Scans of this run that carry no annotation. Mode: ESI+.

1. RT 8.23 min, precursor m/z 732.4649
m/z	intensità (%)
232.1719	3
233.1573	6
260.1641	20
261.1653	6
279.1549	4
288.1553	10
306.1697	47
307.1735	6
324.1804	13
325.1802	4
366.1897	4
367.1930	3
448.2014	4
500.2959	5
560.3195	13
561.3283	4
612.4180	7
620.3359	6
672.4453	26
673.4468	11
674.4497	5
732.4645	100

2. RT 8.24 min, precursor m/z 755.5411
m/z	intensità (%)
95.0865	15
132.1013	16
138.0903	73
173.1250	17
184.0735	100
260.1635	27
280.1510	25
290.2460	38
306.1707	94
307.1735	25
324.1794	30
361.2142	22
362.1570	33
366.1920	28
380.1678	34
406.3235	18
407.3478	15
424.3324	17
453.2982	15
649.4877	14
753.4842	17
755.5426	24

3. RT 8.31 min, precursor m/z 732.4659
m/z	intensità (%)
184.0738	4
242.1550	7
260.1649	9
270.1474	7
288.1588	10
306.1702	26
307.1695	4
324.1797	8
366.1944	5
500.2967	7
533.2544	7
560.3314	5
592.2694	11
593.2733	22
594.2764	6
612.4243	8
613.4286	5
672.4465	29
673.4507	13
729.3697	6
730.3627	5
732.4685	100

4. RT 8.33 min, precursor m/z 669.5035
m/z	intensità (%)
132.1025	27
216.1374	22
218.1554	10
233.1290	12
234.1486	49
235.1376	11
244.1314	12
254.1433	10
262.1416	23
280.1559	100
281.1585	11
284.1483	22
298.1662	47
335.1977	63
336.2003	19
340.1768	12
396.2779	16
409.2705	22
539.4053	11
568.4164	19
622.0328	32
623.4669	16

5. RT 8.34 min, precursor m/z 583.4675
m/z	intensità (%)
163.1101	11
173.0942	7
184.0965	8
190.1220	32
191.1215	8
195.0999	10
196.1021	7
208.1353	10
211.1132	10
215.1106	11
218.1139	12
219.2057	7
234.1154	23
236.1282	67
237.1306	15
247.2449	7
252.1232	26
254.1387	100
278.1735	23
296.1742	7
558.0127	14
583.4613	7

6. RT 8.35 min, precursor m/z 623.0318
m/z	intensità (%)
287.9457	4
289.9430	6
291.9401	4
331.9533	9
333.9500	4
351.9589	7
353.9556	8
393.9716	23
413.9752	11
415.9723	12
455.9881	19
457.9879	6
475.9948	19
477.9883	35
478.9892	5
540.0063	94
541.0110	16
558.0175	29
561.2860	27
562.2898	10
621.3061	74
623.0321	100

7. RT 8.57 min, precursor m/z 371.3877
m/z	intensità (%)
95.0835	6
97.1024	100
111.0805	5
111.1177	62
125.1335	11
139.0714	6
142.1250	5
162.1434	5
165.1612	4
195.1016	5
270.3173	4
314.3271	4
351.1830	4
369.4218	7

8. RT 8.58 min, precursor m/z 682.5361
m/z	intensità (%)
205.1337	21
223.1436	71
251.1384	40
269.1484	76
311.1586	33
335.1959	27
353.2052	63
363.2637	42
381.2727	83
382.2783	20
423.2862	100
424.2878	25
441.2967	26
465.3322	76
466.3312	23
525.3540	24
553.4211	41
577.4564	95
578.4594	39
637.4773	53
638.4798	20
679.4340	30

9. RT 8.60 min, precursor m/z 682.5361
m/z	intensità (%)
221.0803	15
223.1436	96
224.1471	11
239.0891	18
251.1373	15
252.1237	15
257.1038	13
269.1487	50
307.1988	13
335.1948	40
335.2708	10
353.2071	55
354.2078	18
381.2733	42
382.2817	9
423.2906	19
465.3297	85
466.3341	18
577.4567	100
578.4626	42
679.4352	31
680.4416	26

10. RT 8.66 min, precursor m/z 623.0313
m/z	intensità (%)
269.9368	6
287.9457	4
289.9454	6
290.9260	4
329.9595	4
331.9524	14
351.9590	8
353.9539	4
373.9650	4
393.9710	22
413.9769	13
415.9712	12
455.9870	20
457.9841	5
475.9950	20
477.9908	40
478.9903	4
540.0064	93
541.0098	12
558.0162	34
623.0316	100

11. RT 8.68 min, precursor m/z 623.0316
m/z	intensità (%)
287.9463	4
289.9436	6
290.9277	4
331.9537	13
333.9498	4
351.9590	7
353.9548	5
393.9693	20
395.9661	6
413.9755	17
415.9749	14
455.9884	18
457.9856	6
475.9936	20
477.9895	32
540.0071	89
541.0093	11
558.0176	28
623.0326	100

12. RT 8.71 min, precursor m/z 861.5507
m/z	intensità (%)
149.0594	6
163.1113	8
219.1741	7
267.1230	6
415.1750	100
416.1788	25
471.2379	85
472.2408	23
527.3007	76
528.3046	23
563.2288	20
564.2298	6
581.2374	16
583.3620	6
619.2905	12
620.2934	5
637.3015	5
675.3541	11
676.3573	4
731.4143	11
732.4153	5
861.5521	5

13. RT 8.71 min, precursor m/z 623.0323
m/z	intensità (%)
289.9443	5
331.9548	11
351.9599	7
353.9567	4
373.9645	4
393.9708	20
413.9771	13
415.9717	14
455.9868	18
457.9828	6
475.9934	20
477.9901	34
540.0061	100
541.0099	10
558.0184	31
623.0330	99

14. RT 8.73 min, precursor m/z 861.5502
m/z	intensità (%)
149.0607	5
163.1119	12
219.1754	7
267.1250	6
415.1746	100
416.1776	26
471.2374	81
472.2411	20
527.3016	72
528.3024	23
529.3096	5
563.2279	19
564.2339	6
581.2377	9
583.3611	6
619.2917	15
620.2935	6
675.3502	12
676.3580	6
731.4140	9
732.4188	7
861.5543	11

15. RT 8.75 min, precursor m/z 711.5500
m/z	intensità (%)
216.1430	6
234.1512	6
244.1310	13
251.0898	12
262.1451	16
280.1539	12
288.1217	13
290.1370	19
306.1353	6
308.1487	100
309.1532	14
364.2129	9
368.2094	5
382.2196	17
498.3402	7
610.4692	16
711.5575	6

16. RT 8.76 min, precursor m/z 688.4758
m/z	intensità (%)
216.1339	2
234.1497	3
244.1333	4
251.0906	14
262.1433	4
280.1519	3
290.1393	6
305.1743	3
306.1337	3
308.1487	19
309.1515	4
404.2026	3
516.3282	13
517.3328	5
574.3345	3
576.3519	9
577.3517	4
610.4724	3
628.4543	28
629.4587	9
686.4578	10
688.4745	100

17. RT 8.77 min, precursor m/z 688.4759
m/z	intensità (%)
234.1479	4
244.1331	7
251.0915	12
262.1414	5
280.1543	3
288.1205	2
290.1385	5
305.1705	3
306.1345	2
308.1497	19
309.1532	4
326.1592	3
404.2057	2
516.3290	14
517.3339	3
574.3363	3
576.3499	12
577.3537	4
628.4532	24
629.4554	8
686.4584	13
688.4746	100

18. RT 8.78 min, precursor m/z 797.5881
m/z	intensità (%)
132.1004	17
270.1480	23
288.1580	33
290.1761	16
298.1479	14
306.1701	14
308.1476	40
316.1539	22
332.1505	37
334.1636	100
335.1654	21
350.1569	29
352.1750	48
362.1622	25
389.2009	14
394.1837	14
408.2380	15
533.2507	36
592.2634	20
593.2722	44
594.2704	22
797.5817	21

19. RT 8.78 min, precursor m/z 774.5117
m/z	intensità (%)
184.0729	6
259.2402	23
276.2688	51
277.2732	12
288.1575	6
289.1591	7
332.1525	7
334.1633	24
335.1689	8
352.1712	7
421.2562	6
422.2610	7
530.5007	13
531.4911	7
548.5057	12
710.5541	7
713.4880	7
714.4918	21
715.4966	9
771.5463	7
772.4998	21
774.5111	100

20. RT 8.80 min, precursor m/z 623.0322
m/z	intensità (%)
262.1066	7
264.1242	16
269.9374	4
289.9447	7
331.9539	10
351.9595	9
393.9700	19
395.9658	5
413.9779	15
415.9715	13
455.9883	17
457.9834	6
475.9936	20
477.9890	43
540.0065	100
541.0098	10
558.0175	36
623.0327	97

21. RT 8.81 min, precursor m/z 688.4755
m/z	intensità (%)
216.1368	4
228.0879	5
244.1336	5
262.1422	5
280.1561	3
290.1386	5
308.1495	19
309.1556	6
344.1888	3
404.2051	3
514.3174	3
516.3313	8
517.3286	3
574.3350	3
576.3482	9
577.3514	3
626.4385	3
628.4546	23
629.4586	8
632.4443	4
686.4611	16
688.4750	100

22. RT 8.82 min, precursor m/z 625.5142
m/z	intensità (%)
262.1068	6
264.1230	15
282.1352	5
393.9698	4
475.9946	5
477.9902	6
540.0067	17
541.0111	5
558.0151	6
622.0295	100
623.0330	40

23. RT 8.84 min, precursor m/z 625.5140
m/z	intensità (%)
264.1224	11
282.1319	4
475.9927	4
477.9889	6
540.0032	15
541.0099	5
558.0147	5
622.0277	100
623.0314	38

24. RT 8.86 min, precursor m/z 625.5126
m/z	intensità (%)
264.1216	6
393.9711	4
475.9934	5
477.9889	7
540.0048	17
541.0103	6
558.0167	5
622.0300	100
623.0322	35

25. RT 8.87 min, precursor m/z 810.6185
m/z	intensità (%)
277.1553	38
305.1509	51
323.1610	56
361.2126	16
362.1615	17
379.2231	45
380.1721	16
380.2249	22
417.2755	23
421.2328	20
435.2856	64
447.2919	18
477.2985	18
491.3457	55
505.3355	19
509.3532	27
547.4101	35
551.3669	54
593.4141	22
607.4330	33
705.5441	100
706.5439	48

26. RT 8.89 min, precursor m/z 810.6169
m/z	intensità (%)
277.1549	39
305.1494	84
323.1571	36
361.2108	44
362.1551	20
379.2198	70
393.2365	16
397.2352	21
417.2788	21
421.2342	41
435.2850	33
439.2401	30
491.3489	75
509.3574	44
551.3722	59
552.3743	20
593.4186	26
607.4334	17
621.4188	22
681.5014	20
705.5369	100
706.5453	51

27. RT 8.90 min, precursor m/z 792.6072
m/z	intensità (%)
184.0723	31
191.1807	9
288.1597	9
290.1671	9
303.2102	8
316.1545	9
334.1640	6
345.2162	100
346.2195	24
347.2253	9
362.1536	10
363.1636	6
371.1885	8
380.1733	6
389.2079	28
401.2746	8
407.2166	6
489.2978	9
728.5243	8
788.5363	6
789.5472	14
790.5560	8

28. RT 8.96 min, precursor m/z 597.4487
m/z	intensità (%)
100.0786	2
135.1162	3
147.0806	3
159.1139	2
175.0742	5
177.0916	4
190.0636	2
193.0878	4
203.0690	7
215.1814	2
221.0812	7
275.2733	2
409.3491	3
411.3627	49
412.3642	17
413.3749	2
443.3451	6
469.3722	2
487.3812	7
488.3799	5
554.4339	2
597.4492	100

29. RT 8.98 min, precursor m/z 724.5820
m/z	intensità (%)
233.1308	5
251.1395	6
279.1338	21
297.1447	6
335.1946	4
353.2032	5
391.2584	100
392.2624	22
409.2671	20
437.3336	8
465.3299	16
483.3436	10
521.3948	35
522.3973	13
567.4011	7
595.4698	10
679.5271	22
680.5316	9

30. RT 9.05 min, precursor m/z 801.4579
m/z	intensità (%)
311.1085	5
472.1502	11
533.2546	60
534.2590	18
535.2571	5
592.2695	56
593.2744	100
594.2825	36
595.2876	6
596.2740	4
801.4579	55

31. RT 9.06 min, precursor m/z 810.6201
m/z	intensità (%)
119.0890	6
184.0752	13
277.1534	12
305.1523	8
306.1320	19
311.1133	10
323.1599	15
324.1466	8
361.2103	12
379.2229	10
389.2846	6
421.2312	15
435.2869	11
463.2813	11
491.3499	7
593.4175	17
594.4255	10
705.5427	100
706.5449	48
707.5458	10
807.5527	6
808.5151	7

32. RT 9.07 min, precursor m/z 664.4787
m/z	intensità (%)
216.1374	8
234.1474	7
242.1182	6
260.1272	9
278.1388	24
316.1848	4
324.1461	11
334.1964	11
336.2153	6
372.2579	5
380.2053	20
390.2617	7
436.2657	6
440.2286	15
441.2343	4
492.3346	12
493.3349	5
508.3622	5
552.3506	50
553.3565	15
662.4966	11
664.4769	100

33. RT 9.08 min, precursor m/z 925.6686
m/z	intensità (%)
299.0594	10
314.1751	12
342.1726	25
355.0694	11
359.0308	10
360.1782	11
370.1668	14
386.1612	12
388.1743	49
389.1809	8
404.1739	9
406.1861	100
407.1886	35
424.1946	11
444.2388	9
462.2497	42
463.2487	16
480.2617	18
481.2628	9
536.3167	11
537.3199	10
925.6780	23

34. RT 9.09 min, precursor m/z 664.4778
m/z	intensità (%)
216.1350	11
227.1987	8
234.1496	7
260.1280	17
262.1420	15
278.1396	23
290.2077	10
324.1491	9
334.1994	10
336.2199	13
380.2087	23
381.2059	7
396.2386	11
440.2368	19
492.3369	11
508.3636	10
550.3776	11
552.3530	65
553.3606	16
622.0240	10
662.4980	39
664.4781	100

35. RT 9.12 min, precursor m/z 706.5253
m/z	intensità (%)
280.1564	10
288.1266	8
306.1356	15
307.1360	6
316.1178	7
324.1428	11
334.1280	7
352.1398	15
370.1458	17
392.2824	7
400.2430	6
418.2540	11
436.2691	15
438.2841	10
465.2680	6
482.2738	43
483.2802	8
548.3875	6
550.4047	7
594.4000	62
595.4004	22
706.5250	100

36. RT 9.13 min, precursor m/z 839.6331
m/z	intensità (%)
107.0507	15
163.1100	9
283.1173	8
290.1729	13
316.1550	16
334.1643	25
338.1575	18
344.1483	14
360.1446	19
362.1593	100
363.1639	21
378.1600	9
380.1685	88
381.1759	22
394.2234	10
418.2220	11
436.2322	59
468.2895	10
563.2280	17
564.2389	12
619.2932	26
839.6429	20

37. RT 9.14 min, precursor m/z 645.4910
m/z	intensità (%)
177.0883	100
178.0903	5
193.1198	31
265.1777	19
309.2041	19
337.2352	15
469.3497	6

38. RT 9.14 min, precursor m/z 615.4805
m/z	intensità (%)
177.0879	100
178.0905	9
193.1195	49
194.1210	5
309.2028	11
337.2350	23
469.3504	9
497.3822	4

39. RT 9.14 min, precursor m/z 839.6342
m/z	intensità (%)
270.1471	7
272.1607	8
274.1397	7
290.1706	11
316.1557	13
318.1666	8
320.1456	8
334.1675	18
335.1693	7
338.1599	21
344.1518	20
360.1434	24
362.1606	100
363.1623	23
378.1581	13
380.1695	96
381.1773	20
436.2300	39
437.2360	18
492.2930	15
563.2261	13
839.6276	21

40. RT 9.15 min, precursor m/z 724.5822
m/z	intensità (%)
233.1293	13
279.1319	33
308.1510	12
335.1966	98
336.2006	15
353.2085	29
363.2641	13
391.2586	81
392.2641	22
409.2697	20
437.3369	16
465.3297	100
466.3354	39
483.3525	14
511.2606	11
521.3937	30
522.3976	11
567.3185	15
595.4695	34
623.3889	17
679.5245	43
680.5211	16

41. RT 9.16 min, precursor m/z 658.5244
m/z	intensità (%)
123.0435	7
149.0591	8
151.0733	17
166.0873	6
167.0680	10
169.0491	32
169.0868	14
177.0542	6
195.0636	39
197.0792	33
198.0807	7
221.0456	42
223.0610	35
239.0562	55
241.0706	100
242.0754	13
259.0803	14
282.2141	6
295.1250	13
297.1307	23
313.1215	8
371.2104	6

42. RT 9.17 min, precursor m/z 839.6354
m/z	intensità (%)
281.1053	7
288.1583	12
298.1376	10
300.1605	7
301.1636	7
314.1420	7
316.1536	15
318.1707	9
334.1670	19
342.1299	9
360.1431	12
361.1403	8
362.1606	100
363.1609	15
365.1618	8
378.1638	11
380.1684	61
381.1791	18
436.2322	34
492.2970	16
837.6359	7
839.6329	20

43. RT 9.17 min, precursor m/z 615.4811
m/z	intensità (%)
151.0774	8
169.0505	17
169.0835	9
177.0881	100
178.0904	10
193.1188	50
194.1201	6
195.0649	20
196.0679	5
197.0793	8
223.0606	18
241.0698	19
242.0789	5
309.2030	14
337.2339	23
338.2343	5
469.3543	12

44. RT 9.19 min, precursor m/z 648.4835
m/z	intensità (%)
188.1030	7
190.1218	48
217.1217	10
226.1229	9
245.1161	24
263.1245	9
276.1578	13
286.1423	100
287.1456	20
304.1525	40
305.1561	10
322.1641	41
332.2221	14
350.1609	12
360.2183	20
378.2275	65
379.2310	22
406.2201	33
412.3633	12
434.2891	13
490.3538	13
648.4800	15

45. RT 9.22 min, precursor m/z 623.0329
m/z	intensità (%)
125.9896	6
181.1229	7
287.9485	4
289.9417	10
291.9400	7
331.9529	13
349.9649	4
351.9592	8
353.9530	5
393.9697	16
413.9769	12
415.9720	15
455.9855	17
457.9862	5
475.9966	19
477.9884	37
478.9932	5
540.0073	100
541.0093	13
558.0164	28
559.0213	4
623.0310	84

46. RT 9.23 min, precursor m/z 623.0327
m/z	intensità (%)
125.9922	4
181.1212	8
287.9470	5
289.9446	9
291.9410	4
331.9541	11
333.9493	5
351.9637	7
373.9624	6
393.9713	25
395.9618	5
413.9761	18
415.9725	16
455.9858	22
457.9840	6
475.9932	21
477.9885	33
540.0063	88
541.0089	13
558.0180	27
559.0164	5
623.0326	100

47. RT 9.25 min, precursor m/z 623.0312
m/z	intensità (%)
181.1198	5
204.9727	5
269.9354	5
289.9432	8
290.9276	5
329.9584	5
331.9558	10
333.9485	6
351.9625	10
352.9469	5
393.9717	31
413.9789	20
415.9708	17
455.9881	21
457.9839	6
475.9932	27
477.9897	39
478.9854	6
540.0051	100
541.0094	11
558.0147	35
623.0333	84

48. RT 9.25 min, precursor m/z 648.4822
m/z	intensità (%)
176.1073	14
188.1106	16
190.1208	52
191.1288	12
211.0561	12
217.1222	14
226.1210	14
229.0749	13
245.1166	52
258.1489	11
276.1611	15
286.1445	100
287.1468	17
304.1519	60
305.1562	11
322.1642	48
350.1596	24
378.2225	18
406.2216	16
434.2903	16
462.2802	10
490.3516	20

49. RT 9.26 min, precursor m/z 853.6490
m/z	intensità (%)
260.1693	7
288.1568	7
306.1671	19
307.1788	5
316.1506	10
332.1487	22
333.1508	9
334.1641	100
335.1678	24
350.1587	14
352.1739	29
353.1806	6
412.1929	4
445.2661	8
464.3048	13
465.2982	7
519.3420	10
520.3428	7
853.6424	10

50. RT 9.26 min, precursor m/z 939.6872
m/z	intensità (%)
314.1747	20
332.1834	25
342.1744	11
360.1811	28
376.1756	8
378.1921	100
379.1975	21
380.1898	12
396.2021	14
433.2323	11
434.2355	9
438.2158	9
508.3193	8
571.2496	9
572.2645	16
599.2472	9
641.2604	12
658.2693	8
659.2778	37
660.2775	18
937.5620	21
939.6798	18

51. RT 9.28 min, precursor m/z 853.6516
m/z	intensità (%)
260.1648	8
288.1615	18
295.1211	14
304.1581	5
306.1686	32
316.1518	20
332.1483	24
334.1658	99
335.1694	24
350.1602	21
351.1686	5
352.1774	100
353.1787	20
370.1868	5
389.2083	6
445.2682	5
463.2757	5
464.3092	9
519.3510	15
520.3547	5
593.4175	6
853.6529	21

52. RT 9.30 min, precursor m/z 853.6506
m/z	intensità (%)
260.1679	14
270.1520	6
288.1576	19
295.1228	5
306.1744	19
307.1716	5
316.1548	17
332.1470	17
334.1650	100
335.1688	19
350.1571	16
352.1754	95
353.1781	20
389.2039	5
390.2104	5
464.3000	13
519.3474	10
853.6539	19

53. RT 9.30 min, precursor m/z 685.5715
m/z	intensità (%)
138.0540	8
156.0649	56
184.0597	42
185.0631	7
202.0701	100
220.0821	8
268.1899	45
269.1944	12
282.2765	7
286.2042	7
296.1842	41
297.1918	12
314.1969	67
315.1984	19
352.2466	16
353.2566	9
380.3228	9
398.3240	18
408.3121	7
426.3197	60
510.3802	9
556.4536	8

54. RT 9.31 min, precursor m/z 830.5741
m/z	intensità (%)
242.1538	3
260.1668	4
270.1477	4
288.1577	3
305.1667	2
306.1705	7
307.1790	2
316.1538	3
317.1573	3
334.1648	17
335.1649	8
352.1784	14
598.4049	4
658.4315	6
710.5401	3
719.4571	3
768.5385	3
770.5554	18
771.5519	10
772.5570	3
828.5516	5
830.5742	100

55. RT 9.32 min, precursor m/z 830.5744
m/z	intensità (%)
242.1574	5
244.1620	3
270.1422	3
288.1580	13
289.1625	3
305.1707	4
306.1706	9
316.1565	7
334.1628	22
335.1705	6
352.1739	15
353.1808	4
658.4260	6
659.4372	3
710.5358	3
718.4417	8
719.4476	3
752.5510	3
770.5533	25
771.5502	8
828.5506	4
830.5764	100

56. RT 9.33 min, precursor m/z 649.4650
m/z	intensità (%)
139.0764	4
179.1087	3
185.0821	4
190.1215	6
195.0632	4
199.1099	3
211.0575	3
213.0754	26
214.0778	7
229.0696	4
294.1374	4
304.1525	4
312.1496	3
423.2050	4
425.2131	4
477.3151	5
535.3223	8
537.3396	16
538.3541	3
589.4396	5
647.4529	19
649.4629	100

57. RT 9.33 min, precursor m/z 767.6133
m/z	intensità (%)
210.0743	9
228.0855	10
234.1496	11
244.1316	9
251.0899	9
275.1584	6
277.1736	7
280.1628	6
288.1252	8
290.1357	12
306.1312	10
308.1490	100
309.1525	23
340.2122	11
350.1979	8
382.2233	22
424.2682	18
480.3349	16
512.3556	8
536.3936	7
554.4051	16
666.5233	29

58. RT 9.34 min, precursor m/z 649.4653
m/z	intensità (%)
149.0592	8
167.0718	8
177.0550	4
185.0793	4
195.0662	9
213.0754	68
214.0780	10
231.0854	5
305.1704	5
365.1922	4
423.2023	7
477.3168	18
478.3192	6
535.3223	21
536.3213	5
537.3400	16
538.3439	3
589.4425	24
590.4479	11
647.4476	41
649.4648	100

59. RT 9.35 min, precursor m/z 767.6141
m/z	intensità (%)
210.0758	5
244.1329	7
251.0922	6
262.1428	5
280.1542	5
290.1382	7
306.1341	12
307.1374	5
308.1493	100
309.1507	18
326.1584	8
340.2137	5
350.1942	5
382.2212	18
400.2325	4
424.2702	12
438.2875	4
480.3311	7
512.3617	5
554.4018	11
666.5351	21
767.6137	8

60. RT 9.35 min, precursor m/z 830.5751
m/z	intensità (%)
270.1425	5
277.1082	6
288.1603	8
332.1630	4
334.1641	30
335.1781	6
336.1717	5
352.1737	17
353.1777	7
377.2475	4
487.3473	5
593.2704	7
594.2845	4
658.4251	5
711.5371	8
712.5604	4
718.4507	6
770.5561	19
771.5677	8
774.5440	6
828.5607	11
830.5754	100

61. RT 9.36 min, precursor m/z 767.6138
m/z	intensità (%)
234.1482	4
244.1321	7
251.0915	4
262.1440	7
272.1273	5
280.1541	7
288.1204	5
290.1375	18
306.1346	9
308.1484	100
309.1526	15
324.1410	5
326.1584	5
382.2240	7
424.2688	9
554.4054	5
666.5307	10
767.6113	8

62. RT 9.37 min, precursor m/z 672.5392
m/z	intensità (%)
149.0586	8
165.0541	6
193.0503	32
195.0644	12
196.0729	4
211.0603	100
212.0654	5
213.0743	65
231.0832	5
253.0733	5
271.0774	5
343.2086	7

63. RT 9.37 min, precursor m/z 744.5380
m/z	intensità (%)
216.1401	3
234.1507	3
244.1313	6
253.1082	2
262.1432	5
272.1301	3
280.1503	3
290.1385	6
305.1704	5
306.1350	3
308.1472	26
309.1520	6
460.2679	4
572.3922	15
573.3938	4
632.4126	8
633.4198	4
683.5011	3
684.5225	19
685.5241	9
742.5221	9
744.5380	100

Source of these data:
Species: Atta texana
Mass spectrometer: maXis
Method: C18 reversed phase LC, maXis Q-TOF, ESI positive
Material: fungus garden
Setting: fungus garden layer C
Extract: dichloromethane-methanol (2:1)
Study: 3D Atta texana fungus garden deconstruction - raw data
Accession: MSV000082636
